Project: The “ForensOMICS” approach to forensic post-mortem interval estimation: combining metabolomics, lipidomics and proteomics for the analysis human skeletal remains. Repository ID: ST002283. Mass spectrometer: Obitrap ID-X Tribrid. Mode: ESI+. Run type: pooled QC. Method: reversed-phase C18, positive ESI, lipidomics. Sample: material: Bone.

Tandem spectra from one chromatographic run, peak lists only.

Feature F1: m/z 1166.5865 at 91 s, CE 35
mz	relative abundance
1166.582	999
1077.018	178
770.842	167
426.803	177
422.175	151
226.118	123
171.076	259
155.081	231
126.867	107
119.904	102

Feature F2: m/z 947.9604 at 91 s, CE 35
mz	relative abundance
938.968	514
915.969	842
784.868	905
505.245	571
171.076	999
169.133	719
155.081	878
129.102	715
127.086	753
120.081	498

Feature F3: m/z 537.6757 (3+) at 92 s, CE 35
mz	relative abundance
784.489	139
740.462	157
353.217	190
265.164	137
243.151	135
221.640	130
221.138	630
199.125	429
177.112	999
173.460	789

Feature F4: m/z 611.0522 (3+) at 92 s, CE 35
mz	relative abundance
855.515	160
397.243	151
353.217	211
251.664	178
221.138	451
207.637	184
199.125	328
177.112	685
173.466	676
173.457	999

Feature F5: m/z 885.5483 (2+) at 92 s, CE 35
mz	relative abundance
1444.878	97
877.462	83
353.216	85
268.129	83
242.114	89
221.139	83
177.112	195
173.464	999
173.454	224
171.076	126

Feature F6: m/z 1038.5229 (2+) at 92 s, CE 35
mz	relative abundance
1038.530	999
1006.988	87
520.704	79
312.153	74
285.155	79
268.128	111
206.282	79
185.128	82
173.462	520
171.076	261

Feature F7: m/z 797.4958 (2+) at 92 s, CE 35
mz	relative abundance
1268.989	91
1268.773	92
788.982	117
226.118	105
221.138	167
177.112	366
175.096	121
173.462	999
155.081	112
133.085	813

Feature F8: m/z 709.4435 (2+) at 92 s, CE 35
mz	relative abundance
1093.679	81
1092.671	82
1049.644	68
309.190	79
221.138	211
199.124	130
177.112	456
175.097	68
173.461	398
133.086	999

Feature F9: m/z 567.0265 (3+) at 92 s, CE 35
mz	relative abundance
696.437	173
309.191	197
283.174	206
251.665	226
243.151	238
221.138	663
199.125	579
177.112	893
173.464	999
173.455	419

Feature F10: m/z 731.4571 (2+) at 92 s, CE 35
mz	relative abundance
1136.698	93
547.333	98
309.190	102
283.174	120
221.138	195
199.124	112
177.112	487
173.463	272
147.358	160
133.085	999

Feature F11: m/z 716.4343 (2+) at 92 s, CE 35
mz	relative abundance
503.306	512
371.227	163
327.200	155
241.216	259
177.112	467
173.466	325
173.457	555
169.133	152
133.085	999
127.086	172

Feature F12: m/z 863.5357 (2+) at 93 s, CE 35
mz	relative abundance
1136.549	213
853.926	189
413.215	196
243.151	255
221.138	306
199.125	218
177.112	560
173.458	999
171.076	306
155.081	255

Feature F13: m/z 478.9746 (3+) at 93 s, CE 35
mz	relative abundance
265.163	109
243.151	99
221.138	327
199.125	264
177.112	539
173.465	763
173.455	383
155.099	97
133.085	999
124.080	179

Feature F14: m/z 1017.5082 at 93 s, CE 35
mz	relative abundance
999.473	604
946.871	654
927.454	769
283.140	725
242.149	999
226.118	586
171.076	858
155.081	833
138.054	593
127.086	910

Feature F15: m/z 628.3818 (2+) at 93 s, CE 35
mz	relative abundance
611.435	233
415.254	606
371.228	106
327.201	143
283.174	125
241.216	299
239.148	124
177.112	303
173.461	589
133.085	999

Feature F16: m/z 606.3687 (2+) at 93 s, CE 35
mz	relative abundance
588.275	124
415.252	133
327.202	155
287.148	142
239.149	189
177.112	361
173.466	369
173.457	689
155.070	126
133.085	999

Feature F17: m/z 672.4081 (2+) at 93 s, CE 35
mz	relative abundance
655.455	131
473.257	117
459.279	420
371.228	126
283.174	226
241.216	264
177.111	294
173.467	171
173.458	544
133.085	999

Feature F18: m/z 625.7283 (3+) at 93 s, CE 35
mz	relative abundance
673.854	119
614.388	111
596.235	110
243.151	123
221.138	154
199.124	129
177.112	430
173.466	492
173.457	999
155.081	179

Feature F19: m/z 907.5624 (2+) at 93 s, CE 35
mz	relative abundance
843.421	263
268.128	253
226.119	345
177.111	325
173.464	999
173.455	425
171.076	256
169.133	283
147.361	667
147.352	363

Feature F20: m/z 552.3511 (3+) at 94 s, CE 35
mz	relative abundance
870.584	122
535.458	162
438.303	125
283.174	144
273.037	124
229.651	173
221.138	247
199.125	318
177.112	492
173.460	999

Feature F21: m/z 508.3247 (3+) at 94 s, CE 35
mz	relative abundance
702.938	122
526.458	97
265.164	96
239.148	109
221.138	289
199.125	181
177.613	102
177.112	491
173.463	697
133.085	999

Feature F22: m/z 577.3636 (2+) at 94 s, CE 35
mz	relative abundance
967.692	91
560.384	109
243.151	100
221.138	303
199.125	162
177.112	372
173.468	127
173.459	999
155.099	92
133.085	924

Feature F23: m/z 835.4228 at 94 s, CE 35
mz	relative abundance
835.433	999
644.388	634
254.994	508
252.189	591
171.076	787
169.134	665
133.086	829
129.102	616
115.086	442
89.059	947

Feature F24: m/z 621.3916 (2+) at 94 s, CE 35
mz	relative abundance
1128.899	92
659.343	87
229.651	86
221.138	210
199.125	164
177.112	569
175.096	144
173.464	637
173.455	215
133.085	999

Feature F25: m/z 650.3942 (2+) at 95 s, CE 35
mz	relative abundance
753.429	176
717.214	171
633.365	208
283.174	207
239.149	177
177.112	351
173.464	960
173.454	242
133.085	999
129.102	196

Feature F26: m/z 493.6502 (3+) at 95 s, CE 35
mz	relative abundance
696.435	107
221.138	274
199.125	164
177.112	766
173.465	285
173.455	236
155.099	107
147.376	112
147.357	209
133.085	999

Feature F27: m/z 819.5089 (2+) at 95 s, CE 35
mz	relative abundance
1512.881	244
745.109	256
516.801	238
268.128	287
226.117	424
177.112	846
173.465	999
173.456	850
171.076	419
155.081	301

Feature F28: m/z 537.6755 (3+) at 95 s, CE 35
mz	relative abundance
1020.939	190
1011.048	192
283.175	306
243.151	393
229.652	194
221.138	679
199.125	327
177.112	999
173.466	500
173.457	942

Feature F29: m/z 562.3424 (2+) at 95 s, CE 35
mz	relative abundance
545.315	377
327.201	200
283.175	323
239.149	315
195.122	249
177.112	452
173.465	434
173.456	322
147.360	350
133.085	999

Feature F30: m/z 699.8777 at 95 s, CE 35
mz	relative abundance
699.873	999
337.910	295
273.006	298
266.975	351
226.120	370
171.076	346
133.086	350
129.103	361
127.087	617
91.058	304

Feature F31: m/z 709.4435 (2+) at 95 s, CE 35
mz	relative abundance
995.377	82
267.703	82
226.118	133
221.138	168
177.112	195
173.460	999
155.081	108
133.085	585
129.101	113
127.086	122

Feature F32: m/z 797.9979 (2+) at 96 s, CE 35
mz	relative abundance
1072.159	104
903.012	105
789.481	117
275.501	98
223.598	91
221.138	146
177.112	165
173.464	999
173.455	321
133.085	412

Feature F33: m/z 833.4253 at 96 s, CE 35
mz	relative abundance
833.420	999
731.785	213
191.948	153
188.100	155
173.195	164
171.076	361
155.081	165
143.081	183
129.102	211
127.086	171

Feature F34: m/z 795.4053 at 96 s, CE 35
mz	relative abundance
696.856	799
283.140	651
261.122	684
254.150	701
242.151	767
171.076	969
169.133	888
155.081	999
129.102	748
127.086	799

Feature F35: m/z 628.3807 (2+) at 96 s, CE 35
mz	relative abundance
611.479	112
611.432	206
415.253	598
371.228	138
241.216	300
239.149	181
177.111	373
173.461	943
133.085	999
129.102	138

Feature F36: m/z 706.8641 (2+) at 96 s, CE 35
mz	relative abundance
365.105	999
268.128	136
254.149	123
226.118	130
173.466	280
173.457	516
171.076	124
169.133	144
155.081	170
127.086	121

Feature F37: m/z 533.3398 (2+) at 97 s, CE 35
mz	relative abundance
221.137	287
199.125	175
177.112	526
173.461	768
171.076	139
147.379	140
147.369	137
147.359	312
147.339	160
133.086	999

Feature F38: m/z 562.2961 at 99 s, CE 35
mz	relative abundance
562.296	999
541.964	61
155.081	58
133.086	157
129.102	78
127.086	97
120.080	67
89.059	164
87.044	130
86.060	70

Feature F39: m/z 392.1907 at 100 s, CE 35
mz	relative abundance
392.191	999
374.216	36
374.182	51
347.168	31
293.157	28
279.143	26
222.121	27
120.080	28
86.060	26
70.065	43

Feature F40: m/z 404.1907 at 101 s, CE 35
mz	relative abundance
404.191	999
305.158	74
305.122	68
248.137	80
248.100	51
177.102	29
129.102	69
120.080	61
86.901	28
70.065	50

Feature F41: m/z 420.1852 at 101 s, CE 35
mz	relative abundance
420.189	999
402.211	22
402.175	24
392.191	27
388.161	23
321.124	47
278.110	33
221.090	24
194.963	18
70.065	54

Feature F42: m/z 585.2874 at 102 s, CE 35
mz	relative abundance
585.282	999
434.793	33
379.669	32
294.846	31
221.118	33
160.109	32
160.031	34
127.086	44
106.942	34
89.059	61

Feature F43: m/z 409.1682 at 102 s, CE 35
mz	relative abundance
349.149	811
269.280	367
252.108	376
226.934	360
155.063	351
124.957	414
120.081	663
89.060	398
86.890	419
70.065	999

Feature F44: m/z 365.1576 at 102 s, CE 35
mz	relative abundance
365.157	999
347.095	64
330.808	28
305.084	29
274.284	29
210.167	28
203.050	30
126.054	35
98.060	43
70.065	88

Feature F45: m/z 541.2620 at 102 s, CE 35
mz	relative abundance
541.258	999
242.150	59
226.118	29
160.108	60
130.097	56
102.103	38
89.059	52
86.096	53
86.060	35
72.080	37

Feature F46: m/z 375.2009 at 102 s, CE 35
mz	relative abundance
375.201	999
278.111	61
276.132	54
221.090	44
151.084	57
149.068	39
129.102	66
124.167	43
72.080	44
70.065	85

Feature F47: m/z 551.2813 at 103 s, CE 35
mz	relative abundance
551.282	999
394.136	50
200.044	52
131.070	48
130.097	60
127.086	52
100.087	70
72.081	61

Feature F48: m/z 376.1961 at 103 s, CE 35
mz	relative abundance
376.196	999
277.126	70
248.100	23
220.105	41
176.068	22
169.210	22
120.080	44
79.966	23
70.065	62
66.937	22

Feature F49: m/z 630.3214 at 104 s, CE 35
mz	relative abundance
630.319	999
531.252	48
502.229	38
474.231	66
431.192	93
284.123	114
227.102	108
129.102	66
128.070	52
89.059	61

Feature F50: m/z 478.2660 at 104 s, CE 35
mz	relative abundance
478.268	624
381.679	402
213.917	376
147.101	441
133.086	387
120.080	374
103.075	548
100.087	487
89.059	576
70.065	999

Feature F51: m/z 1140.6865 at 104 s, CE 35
mz	relative abundance
1140.683	802
959.212	722
763.088	716
754.036	701
735.756	951
646.103	556
432.713	646
368.986	554
275.045	708
133.086	999

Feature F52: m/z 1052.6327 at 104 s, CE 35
mz	relative abundance
829.913	425
467.798	458
282.077	476
269.153	539
225.127	419
205.086	348
171.076	393
133.086	551
121.064	999
105.070	800

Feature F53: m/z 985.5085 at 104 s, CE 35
mz	relative abundance
985.509	999
559.733	23
354.151	26
347.776	24
245.965	22
237.756	20
227.124	21
148.934	19
117.074	13
114.116	14

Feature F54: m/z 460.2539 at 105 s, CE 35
mz	relative abundance
460.253	999
304.127	106
147.102	99
133.085	161
129.102	115
120.081	124
103.075	231
89.059	114
72.081	134
70.065	116

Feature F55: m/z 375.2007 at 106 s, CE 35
mz	relative abundance
375.202	999
324.662	75
219.111	74
129.102	110
106.066	66
70.065	162

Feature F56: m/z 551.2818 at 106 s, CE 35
mz	relative abundance
551.282	999
523.323	82
404.016	94
361.909	84
209.846	82
187.171	81
145.112	84
133.085	106
89.059	154
86.096	88

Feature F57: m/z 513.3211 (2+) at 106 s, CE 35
mz	relative abundance
904.544	303
328.203	103
269.153	116
225.127	99
177.112	234
173.459	233
165.090	136
133.085	429
121.064	325
105.069	999

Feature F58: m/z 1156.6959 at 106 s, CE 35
mz	relative abundance
1156.687	999
758.860	494
508.121	382
500.289	426
437.072	405
225.126	889
206.947	362
192.767	393
149.095	358
133.086	433

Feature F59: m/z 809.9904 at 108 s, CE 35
mz	relative abundance
797.746	851
533.334	577
350.210	629
326.207	999
310.215	613
309.348	645
276.762	615
205.998	614
193.885	571
173.109	605

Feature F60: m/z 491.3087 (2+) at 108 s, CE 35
mz	relative abundance
860.520	334
269.153	103
177.112	178
173.466	105
173.457	271
165.091	87
147.080	84
133.085	309
121.064	274
105.069	999

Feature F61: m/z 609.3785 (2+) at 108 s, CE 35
mz	relative abundance
1097.661	266
1096.660	999
373.216	186
227.200	217
225.127	375
177.112	283
173.463	396
147.080	200
133.085	599
121.064	213

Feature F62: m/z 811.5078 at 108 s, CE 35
mz	relative abundance
811.515	999
793.268	39
637.391	57
552.335	50
453.270	81
411.260	102
326.207	102
312.192	58
206.226	36
199.144	60

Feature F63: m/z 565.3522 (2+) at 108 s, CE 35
mz	relative abundance
1009.612	175
1008.607	999
991.579	185
904.544	215
373.217	147
225.127	227
177.112	167
173.460	379
147.080	146
133.085	369

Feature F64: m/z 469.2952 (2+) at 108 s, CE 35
mz	relative abundance
816.494	283
799.466	102
452.367	113
284.178	156
283.174	128
177.112	119
173.461	379
133.085	309
121.064	293
105.070	999

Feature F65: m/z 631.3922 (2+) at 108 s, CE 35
mz	relative abundance
1141.687	235
1140.686	908
373.216	247
227.200	469
225.127	417
177.112	231
173.461	999
147.080	299
133.085	679
121.064	236

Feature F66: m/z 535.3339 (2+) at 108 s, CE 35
mz	relative abundance
948.569	306
317.272	92
269.153	116
225.126	111
177.112	169
173.464	999
173.455	205
133.085	582
121.064	360
105.070	816

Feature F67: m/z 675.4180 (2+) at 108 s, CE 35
mz	relative abundance
1229.745	232
1228.740	193
373.216	163
227.200	999
225.127	249
177.112	217
173.461	424
147.363	164
133.085	396
121.064	169

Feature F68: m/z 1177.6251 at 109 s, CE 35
mz	relative abundance
1177.622	999
542.727	34
411.881	37
205.842	28
146.130	25
132.923	23
120.158	21
120.139	23

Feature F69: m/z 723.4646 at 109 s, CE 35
mz	relative abundance
723.467	999
573.458	21
313.686	21
251.834	21
248.064	25
246.888	19
187.001	22

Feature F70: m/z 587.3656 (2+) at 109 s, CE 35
mz	relative abundance
1053.636	240
1052.634	999
1035.610	179
373.216	200
225.127	341
173.462	446
147.356	163
147.080	225
133.085	444
121.064	196

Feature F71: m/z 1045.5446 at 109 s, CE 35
mz	relative abundance
1045.545	999
860.362	17
815.909	16
588.840	18
489.822	18
451.828	21
383.977	17
370.984	16
366.698	17
235.895	17

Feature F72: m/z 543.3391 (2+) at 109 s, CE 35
mz	relative abundance
965.586	91
964.581	398
947.559	62
860.518	66
225.127	96
177.112	48
173.464	165
133.085	131
121.064	49
105.069	999

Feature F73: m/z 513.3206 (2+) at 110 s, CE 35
mz	relative abundance
904.546	366
496.393	216
328.205	194
327.200	166
177.112	276
173.461	418
147.364	161
133.085	611
121.064	393
105.069	999

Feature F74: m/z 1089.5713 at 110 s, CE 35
mz	relative abundance
1089.571	999
1067.161	25
838.893	23
636.409	25
371.095	24
195.775	20
121.066	21
116.840	14

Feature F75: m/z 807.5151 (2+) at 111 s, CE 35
mz	relative abundance
1446.476	50
575.834	54
288.892	43
287.147	45
228.204	46
227.200	999
181.007	44
177.111	62
173.460	670
171.549	44

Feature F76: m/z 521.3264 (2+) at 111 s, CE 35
mz	relative abundance
921.559	99
920.554	363
903.528	67
225.127	93
177.111	68
173.461	129
147.356	48
133.085	146
121.064	56
105.069	999

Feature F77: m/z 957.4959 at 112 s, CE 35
mz	relative abundance
902.153	826
861.996	832
822.417	846
697.436	727
692.910	999
551.248	727
522.059	790
414.867	878
248.060	764
232.259	738

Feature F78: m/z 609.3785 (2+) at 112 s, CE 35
mz	relative abundance
1097.663	297
1096.657	999
269.153	239
227.200	595
225.127	566
177.112	290
173.463	466
147.080	261
133.085	806
121.064	280

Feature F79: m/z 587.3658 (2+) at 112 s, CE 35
mz	relative abundance
1053.634	300
1052.633	999
948.569	206
227.200	265
225.127	476
173.464	356
147.355	167
147.080	207
133.085	625
121.064	272

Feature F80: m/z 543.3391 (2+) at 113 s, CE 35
mz	relative abundance
965.586	96
964.581	427
947.556	107
860.520	73
225.127	85
177.112	69
173.461	143
147.080	57
133.085	168
105.069	999

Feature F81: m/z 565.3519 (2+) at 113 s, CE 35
mz	relative abundance
1009.611	226
1008.605	999
904.544	159
225.127	280
177.112	248
173.459	782
147.080	187
133.085	582
121.064	188
106.073	171

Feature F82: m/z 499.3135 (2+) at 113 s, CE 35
mz	relative abundance
877.533	74
876.528	267
859.503	95
225.127	71
173.463	94
147.356	50
147.080	59
133.085	112
121.064	49
105.070	999

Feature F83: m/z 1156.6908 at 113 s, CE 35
mz	relative abundance
1156.692	999
1128.881	495
966.074	385
842.331	366
616.840	348
373.217	430
281.117	340
225.127	699
177.111	438
133.085	643

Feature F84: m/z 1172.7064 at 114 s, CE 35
mz	relative abundance
1098.329	577
491.701	474
401.147	467
370.031	434
324.044	445
251.142	999
215.161	407
191.146	401
177.112	396
146.837	370

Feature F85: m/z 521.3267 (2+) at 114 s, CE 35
mz	relative abundance
921.559	92
920.555	420
903.528	87
225.127	103
177.112	64
173.463	160
147.080	52
133.085	128
121.064	53
105.069	999

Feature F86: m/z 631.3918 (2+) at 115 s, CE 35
mz	relative abundance
1141.686	104
1140.686	313
301.292	102
300.289	92
227.200	999
225.127	213
177.111	148
173.464	206
147.359	129
133.085	309

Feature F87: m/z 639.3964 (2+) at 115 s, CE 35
mz	relative abundance
1157.697	213
1156.695	999
1052.634	435
329.189	188
251.142	248
225.127	170
177.112	187
173.466	195
173.457	278
133.085	338

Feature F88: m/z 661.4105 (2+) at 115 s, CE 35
mz	relative abundance
1201.723	278
1200.719	999
1096.658	440
329.190	233
300.289	144
251.142	394
225.127	306
177.112	201
173.459	859
133.085	494

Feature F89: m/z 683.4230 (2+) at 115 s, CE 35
mz	relative abundance
1244.747	999
1140.686	421
570.847	198
329.189	309
300.289	257
251.142	306
225.127	214
177.112	206
173.459	763
133.086	450

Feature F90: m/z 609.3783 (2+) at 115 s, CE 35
mz	relative abundance
1097.664	289
1096.660	427
300.289	397
227.200	999
225.127	167
177.112	163
173.461	480
147.366	122
147.356	125
133.085	299

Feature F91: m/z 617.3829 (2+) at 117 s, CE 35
mz	relative abundance
1113.673	259
1112.669	999
1095.643	175
1008.607	291
373.215	137
329.190	172
251.142	307
225.127	237
173.464	230
133.085	367

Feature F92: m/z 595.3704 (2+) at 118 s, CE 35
mz	relative abundance
1069.647	190
1068.644	999
1051.617	195
964.583	243
329.189	204
300.289	191
251.142	165
225.127	232
173.457	298
133.085	288

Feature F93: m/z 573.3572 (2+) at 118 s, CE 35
mz	relative abundance
1025.622	306
1024.617	999
1007.593	198
373.217	172
329.190	199
251.143	215
225.127	242
177.112	171
173.457	241
133.085	317

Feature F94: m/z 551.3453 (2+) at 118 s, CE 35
mz	relative abundance
981.593	57
980.592	342
963.564	81
329.189	67
251.142	67
225.127	82
177.112	47
173.464	93
133.085	105
105.069	999

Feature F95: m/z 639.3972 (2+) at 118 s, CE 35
mz	relative abundance
1157.704	250
1156.696	999
1139.666	190
1052.631	391
639.397	244
251.142	256
225.127	197
173.458	480
147.356	273
133.086	566

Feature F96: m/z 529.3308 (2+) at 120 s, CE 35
mz	relative abundance
937.566	94
936.564	314
919.539	70
329.188	78
251.142	94
225.127	79
173.461	259
147.361	103
133.085	117
105.069	999

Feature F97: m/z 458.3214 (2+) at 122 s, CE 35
mz	relative abundance
772.467	753
755.445	211
458.319	338
378.358	306
247.204	288
177.111	184
173.467	237
173.458	999
133.085	599
121.064	615

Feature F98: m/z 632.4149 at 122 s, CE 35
mz	relative abundance
630.062	884
583.814	999
497.838	965
351.873	937
174.058	805
159.828	905

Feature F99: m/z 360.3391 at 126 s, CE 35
mz	relative abundance
360.339	908
324.384	30
324.362	999
279.231	48
186.221	46
184.205	62
163.075	55
105.033	45
83.085	41
67.054	33

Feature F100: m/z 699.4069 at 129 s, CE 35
mz	relative abundance
699.412	999
681.384	20
663.382	33
422.474	19
402.244	20
352.737	19
339.654	22
290.882	17
276.298	20
